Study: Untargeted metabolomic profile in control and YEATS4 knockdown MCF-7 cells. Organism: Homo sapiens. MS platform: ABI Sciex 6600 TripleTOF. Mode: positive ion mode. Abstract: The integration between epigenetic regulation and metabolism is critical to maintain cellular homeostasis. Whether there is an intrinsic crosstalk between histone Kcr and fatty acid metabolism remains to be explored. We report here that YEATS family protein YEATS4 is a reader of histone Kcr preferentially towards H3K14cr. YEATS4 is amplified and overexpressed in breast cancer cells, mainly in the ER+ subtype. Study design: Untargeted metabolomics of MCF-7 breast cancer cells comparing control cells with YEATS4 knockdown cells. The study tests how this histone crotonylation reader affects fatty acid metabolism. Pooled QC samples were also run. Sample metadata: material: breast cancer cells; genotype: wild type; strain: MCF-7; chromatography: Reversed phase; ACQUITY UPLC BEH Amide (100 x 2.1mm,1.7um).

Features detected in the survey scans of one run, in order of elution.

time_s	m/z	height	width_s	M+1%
35	211.176	4.4e4	2	-
35	119.089	3.4e4	3	-
35	193.165	2.8e4	3	15
35	254.258	1.9e4	3	-
35	175.154	1.9e4	4	-
36	388.201	2.4e5	3	12
36	404.224	1.4e5	3	20
36	889.540	5.0e4	3	48
36	120.084	4.7e4	2	-
36	105.073	4.7e4	3	-
36	180.108	3.6e4	2	-
36	267.133	2.9e4	3	-
36	468.408	1.7e4	3	-
36	385.290	1.4e6	4	27
36	867.557	1.3e5	3	46
36	884.583	9.2e4	3	50
36	546.422	9.1e4	2	30
36	146.123	7.4e4	2	-
36	521.392	4.4e4	2	28
36	171.154	4.0e4	2	-
36	849.544	3.8e4	4	51
36	86.099	3.3e4	2	-
37	255.216	1.3e5	2	-
37	164.079	5.4e4	2	-
37	361.288	4.5e4	4	24
37	363.303	4.1e4	4	27
37	389.319	2.0e4	3	29
37	365.319	1.9e4	4	19
37	526.450	1.7e4	3	-
37	512.436	1.6e4	2	-
38	387.304	8.7e4	5	30
38	821.568	8.4e4	3	44
38	838.595	7.3e4	3	42
38	843.553	2.8e4	3	43
38	339.305	6.8e5	4	19
38	590.452	9.5e4	3	34
38	337.287	8.2e4	3	23
38	313.286	5.9e4	3	17
38	803.556	3.1e4	3	46
38	793.535	3.1e4	3	43
38	325.286	2.4e4	3	26
38	810.564	2.0e4	3	41
38	359.273	2.0e4	4	23
39	311.271	2.7e5	3	18
39	285.253	2.0e4	4	-
39	155.111	1.8e4	3	-
40	316.334	6.5e5	3	17
40	634.478	7.3e4	3	34
40	80.051	5.0e4	3	-
40	330.313	3.0e4	2	26
40	175.092	1.7e4	3	17
40	74.062	1.7e4	3	-
41	288.301	3.6e6	3	15
42	216.204	5.9e4	2	-
42	199.151	5.4e4	3	-
42	172.138	3.1e4	3	-
42	678.508	3.0e4	2	-
42	332.328	1.8e4	3	29
42	130.069	1.7e4	6	17
42	136.066	4.8e4	8	-
42	149.028	3.3e4	9	10
42	433.349	3.1e4	3	-
43	722.536	3.2e4	3	-
44	355.078	2.4e5	3	17
44	603.561	7.1e4	2	40
44	196.104	4.4e4	4	-
44	625.545	2.9e4	3	39
44	623.528	2.6e4	3	39
44	599.527	2.5e4	3	37
44	649.547	2.2e4	3	46
45	577.545	1.7e5	3	34
45	575.528	1.7e5	4	38
45	549.512	9.8e4	4	34
45	547.494	7.0e4	3	35
45	521.479	3.6e4	2	-
45	573.510	1.8e4	3	43
45	114.095	6.5e4	2	-
45	344.275	3.5e4	2	-
45	108.058	1.7e4	3	-
46	385.291	2.6e4	4	-
46	104.074	2.4e4	3	-
47	288.301	7.0e5	4	15
47	304.297	3.9e4	2	18
48	275.290	3.1e6	2	9
48	780.587	5.4e5	2	47
48	782.603	5.3e5	2	39
48	318.312	2.9e5	3	20
48	778.572	1.3e5	3	49
48	805.593	6.2e4	2	-
48	766.569	4.9e4	3	49
48	256.273	4.0e4	2	26
48	738.539	3.8e4	3	41
48	811.637	3.5e4	3	36
48	794.604	3.0e4	3	58
48	768.585	2.9e4	3	51
48	792.588	2.5e4	3	44
48	765.559	2.1e4	3	-
48	796.617	2.0e4	3	47
48	856.618	1.7e4	5	-
48	758.604	2.2e6	4	40
48	784.617	2.8e5	3	39
48	786.636	2.4e5	3	49
48	754.569	1.4e5	4	47
48	746.598	1.3e5	6	40
48	772.618	7.7e4	3	43
48	752.553	5.3e4	4	53
48	290.280	3.7e4	5	15
48	770.599	2.7e4	3	49
49	756.586	2.5e5	4	54
49	744.586	1.3e5	4	47
49	728.551	2.2e4	5	67
49	716.553	1.7e4	5	55
50	732.585	1.8e6	4	35
50	730.571	1.4e6	4	40
50	246.252	4.3e4	3	-
50	718.569	1.2e5	6	40
52	123.059	2.2e6	5	5
52	80.051	8.1e4	4	5
52	78.035	1.9e4	4	-
67	274.286	1.2e6	6	13
71	130.090	5.1e4	7	6
71	70.067	1.7e4	8	6
83	808.621	1.8e5	24	43
84	806.606	1.6e5	22	47
84	804.589	4.7e4	20	-
84	136.066	4.3e4	53	7
85	298.110	2.2e5	9	12
86	834.637	5.6e4	30	48
86	805.592	2.2e4	22	-
87	782.604	2.6e5	17	41
88	766.570	2.4e4	24	45
89	780.589	2.7e5	17	44
89	764.554	1.9e4	22	47
91	250.102	2.5e4	15	13
91	779.576	3.1e4	16	-
92	153.071	1.8e4	8	7
93	778.572	6.7e4	17	-
94	786.636	1.7e5	15	41
95	754.571	1.0e5	18	43
95	784.619	1.7e5	17	41
96	738.538	2.4e4	17	46
97	772.618	3.9e4	15	47
97	752.554	3.6e4	18	46
98	758.604	1.6e6	12	43
100	747.605	4.4e4	16	30
101	756.587	1.9e5	15	47
101	762.623	2.4e4	13	22
101	168.071	1.9e4	24	-
102	744.586	1.3e5	12	41
102	746.601	1.1e5	15	-
102	150.060	4.0e4	24	14
105	732.586	2.6e6	11	35
105	730.572	1.9e6	11	43
107	718.570	3.1e5	10	40
107	716.552	3.1e4	12	47
108	728.551	2.7e4	16	46
108	704.556	2.8e6	8	37
108	702.537	6.9e4	9	41
108	688.519	2.2e4	10	49
109	726.536	4.0e4	9	47
110	690.535	3.6e4	8	33
111	692.552	9.3e4	10	42
113	678.538	7.0e5	6	35
113	676.520	9.0e4	7	39
113	700.518	1.7e4	9	44
116	650.502	1.8e4	6	33
120	226.189	1.5e5	11	12
120	244.200	3.5e4	11	14
122	884.655	1.7e4	3	52
123	832.623	1.2e5	3	43
124	830.604	1.9e4	4	51
124	415.272	1.7e4	9	24
124	808.623	3.6e5	4	41
124	806.608	2.6e5	3	47
124	862.671	3.5e4	3	48
125	834.639	9.6e4	5	45
125	804.592	8.4e4	3	46
125	167.098	2.6e4	6	-
125	794.605	1.8e4	4	48
126	780.590	4.3e5	3	42
126	782.607	4.0e5	4	41
126	778.574	1.0e5	3	43
126	768.587	2.0e4	5	48
127	786.637	3.2e5	3	41
127	784.621	2.5e5	3	41
127	754.571	1.4e5	4	44
128	772.620	6.0e4	3	46
128	766.570	3.8e4	4	45
128	764.556	2.8e4	4	46
128	758.603	2.1e6	3	42
128	756.588	2.3e5	4	45
129	230.257	1.6e5	6	14
129	744.586	1.3e5	4	49
129	746.602	1.2e5	4	44
129	738.538	2.8e4	4	56
130	732.587	2.8e6	3	34
130	730.572	2.0e6	3	42
130	752.554	4.6e4	5	44
130	740.552	1.7e4	6	58
131	718.571	2.9e5	3	38
131	728.550	2.3e4	6	45
131	704.555	2.6e6	3	37
131	716.552	2.9e4	4	55
132	726.536	6.3e4	3	42
132	702.536	5.8e4	3	40
133	692.551	7.9e4	4	39
133	690.535	2.3e4	4	47
133	678.537	6.3e5	3	35
133	676.519	6.6e4	3	41
133	688.518	3.0e4	3	47
133	700.518	2.6e4	3	41
136	252.119	1.2e5	5	10
137	339.303	2.4e4	4	21
138	230.258	1.4e5	3	12
140	331.220	3.0e5	5	14
141	428.391	4.4e4	6	25
141	353.201	2.1e4	6	18
142	426.377	1.8e5	5	23
145	400.360	2.2e5	5	21
147	398.344	1.0e5	5	20
148	150.117	3.3e4	5	7
149	136.067	3.4e6	6	5
150	119.039	1.2e5	6	8
150	436.372	2.7e4	6	28
151	372.325	7.0e4	4	26
151	428.389	2.8e4	3	33
152	426.374	1.0e5	3	25
152	723.573	2.5e4	3	44
152	725.586	2.4e4	3	42
153	434.356	7.2e4	6	25
153	508.397	2.3e4	6	34
153	703.604	9.2e4	3	38
154	113.038	1.3e5	5	5
154	701.589	9.2e4	3	41
154	408.341	6.9e4	5	26
155	331.219	3.7e5	3	16
155	400.358	1.5e5	3	22
155	675.572	6.3e4	4	42
155	245.086	1.9e4	5	13
155	480.365	4.6e4	4	25
156	398.343	7.6e4	3	21
158	137.051	2.7e6	4	4
158	110.038	3.0e4	5	-
158	436.372	2.2e4	3	26
158	372.326	6.1e4	3	24
159	114.070	6.7e5	4	5
159	159.033	1.2e5	4	9
159	250.113	2.1e4	4	-
159	295.078	2.0e4	4	-
160	703.602	2.6e4	3	-
160	404.159	9.4e4	6	19
160	701.591	2.5e4	3	43
161	268.116	1.0e7	6	9
161	267.297	2.3e4	6	-
162	408.338	4.1e4	3	28
162	543.212	2.0e4	6	30
162	480.364	2.2e4	4	-
162	238.117	1.8e4	3	-
163	550.407	4.4e4	5	29
164	494.344	1.1e5	4	30
164	372.093	4.4e4	6	27
164	544.361	1.9e4	3	37
164	466.348	1.8e4	3	30
165	524.392	2.0e5	4	26
166	480.328	2.3e4	4	27
167	522.378	6.0e5	4	26
167	510.376	3.9e4	4	26
167	144.085	2.7e4	2	-
167	520.362	2.5e4	3	28
168	468.328	3.3e4	3	25
168	508.360	2.1e4	5	30
169	496.363	1.2e6	4	23
169	146.122	4.0e4	3	-
169	550.410	3.3e4	3	31
170	158.122	1.6e4	3	-
170	494.345	3.1e5	4	22
171	524.393	2.1e5	3	24
171	277.129	1.9e4	3	-
171	303.185	1.6e4	3	16
172	522.380	5.1e5	3	25
172	482.345	7.8e4	5	21
174	480.329	1.3e5	4	21
174	496.362	1.4e6	3	22
178	354.159	3.2e4	3	18
178	110.069	3.6e5	3	6
178	468.329	2.2e5	3	20
178	185.104	1.2e5	3	9
178	82.072	3.0e4	3	-
180	126.026	1.9e4	3	-
180	454.312	1.0e5	3	20
181	268.116	1.9e5	5	9
181	136.066	4.6e4	22	-
181	284.110	1.7e4	9	13
182	452.295	3.4e4	3	21
183	288.228	1.7e4	4	16
193	275.154	3.3e4	4	12
200	166.092	3.3e4	3	-
200	295.140	2.8e4	3	14
203	260.198	3.8e5	4	11
203	269.100	5.9e4	4	9
204	137.051	3.0e5	4	4
204	291.083	1.1e5	4	9
204	307.056	6.9e4	6	11
204	559.176	3.6e4	4	22
204	327.154	1.7e4	6	-
205	124.043	1.4e5	4	5
206	140.007	1.9e4	34	-
209	98.978	7.5e4	34	-
209	256.975	3.5e4	26	7
211	152.062	3.9e5	4	4
211	174.044	8.5e4	4	6
211	325.101	2.0e4	4	13
211	190.019	1.9e4	4	-
211	135.034	1.7e4	4	-
211	207.120	1.6e4	3	-
216	283.126	2.8e4	9	-
217	271.086	6.5e4	4	10
217	265.115	4.0e4	6	-
217	128.990	2.0e4	11	-
218	170.018	1.9e4	10	5
221	200.055	4.6e5	3	8
221	154.047	4.0e5	3	7
221	118.068	2.5e4	3	-
221	304.224	2.0e4	3	16
223	246.181	2.8e6	3	11
223	266.149	4.2e4	3	21
223	187.103	4.0e4	3	13
225	487.200	2.8e5	3	19
225	266.085	3.7e4	3	-
225	509.181	1.7e4	3	23
226	112.054	1.3e5	4	4
226	244.102	1.2e5	3	11
227	173.135	1.9e4	4	9
231	244.165	4.2e4	4	-
233	256.975	1.9e4	8	-
235	120.085	2.4e6	4	6
235	166.093	1.1e6	4	8
235	103.057	2.0e5	4	9
235	369.127	1.4e5	4	17
235	264.065	4.2e4	5	14
235	149.064	3.7e4	3	12
235	204.041	3.4e4	5	-
235	79.056	1.7e4	4	-
235	77.040	1.7e4	4	-
236	188.078	7.3e5	3	9
236	205.104	1.9e5	3	12
236	146.064	5.5e4	3	10
236	408.139	4.3e4	3	-
236	159.096	3.1e4	4	12
236	144.085	2.6e4	3	10
236	131.053	2.6e4	4	-
236	118.068	2.6e4	3	-
236	132.084	1.6e4	3	-
237	232.164	6.5e6	4	10
237	173.087	9.5e4	4	11
237	463.320	8.5e4	3	28
240	256.973	2.7e4	5	11
242	335.140	2.1e4	6	19
243	132.107	5.3e5	4	5
243	86.099	3.8e5	4	5
243	301.155	1.8e5	3	12
243	244.089	8.6e4	4	9
243	230.079	8.6e4	4	8
243	470.203	2.6e4	4	20
243	135.125	2.4e4	4	-
243	211.083	2.3e4	6	10
243	89.117	1.8e4	4	5
243	235.605	1.7e4	4	21
244	306.094	6.6e5	5	10
244	322.070	4.0e5	4	8
244	152.062	2.2e5	4	5
244	284.110	1.2e5	4	11
244	589.198	5.3e4	3	21
245	322.067	2.6e5	5	12
247	256.975	3.2e4	9	-
248	546.356	5.5e4	3	27
248	158.123	3.3e4	4	-
253	243.193	2.2e4	3	9
254	104.111	2.4e6	8	5
254	86.099	3.5e5	4	5
254	132.106	3.1e5	4	7
254	301.155	1.3e5	3	13
254	230.079	7.7e4	8	10
254	211.083	2.4e4	8	13
254	69.071	1.7e4	3	-
255	221.194	2.0e5	4	11
255	470.202	1.7e4	4	24
255	118.090	2.2e5	3	5
256	220.126	3.0e5	3	-
256	258.074	2.7e4	3	-
256	202.114	1.9e4	3	14
257	242.110	2.8e4	4	-
259	212.082	3.4e4	3	12
259	328.051	1.9e4	6	-
260	316.119	1.6e4	3	16
260	218.148	5.1e6	3	7
260	159.071	8.5e4	4	9
260	321.251	3.3e4	3	17
260	435.287	2.6e4	3	23
262	133.036	1.2e5	4	7
